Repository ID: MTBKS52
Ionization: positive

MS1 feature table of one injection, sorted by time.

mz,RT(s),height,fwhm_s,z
607.098,229,1.8e1,4,-
1214.699,229,1.2e1,5,1
925.649,229,1.9e1,2,-
599.115,229,1.6e1,5,-
547.581,229,1.2e1,5,-
611.106,229,1.1e1,4,-
909.173,230,1.1e1,3,-
318.039,230,2.2e1,5,-
619.103,230,2.2e1,6,1
115.964,230,1.4e1,7,-
339.048,231,1.4e1,4,-
393.214,231,2.3e1,3,-
408.181,232,4.7e1,3,-
728.219,232,1.5e1,2,-
110.019,232,1.1e1,21,-
1215.203,233,4.3e1,3,-
600.108,233,2.9e1,3,-
115.967,233,1.3e1,3,-
1145.302,234,4.5e1,2,-
1167.285,234,2.4e1,3,-
111.984,234,1.9e1,6,-
592.629,234,1.2e1,2,-
112.959,234,1.5e1,8,-
566.720,235,1.3e1,4,-
154.993,236,1.5e1,2,-
115.966,236,1.4e1,2,-
668.074,236,1.5e1,4,-
450.118,237,4.9e1,3,-
1246.265,237,1.4e1,3,-
697.055,237,1.3e1,4,-
334.037,237,1.3e1,3,-
627.163,237,3.8e1,4,1
447.101,237,2.6e1,3,-
546.046,237,1.3e1,4,-
640.279,239,2.7e1,4,-
758.220,239,1.0e1,3,-
757.228,239,3.0e1,6,-
100.508,239,1.1e1,8,-
186.961,240,4.4e1,15,-
115.965,240,1.3e1,8,-
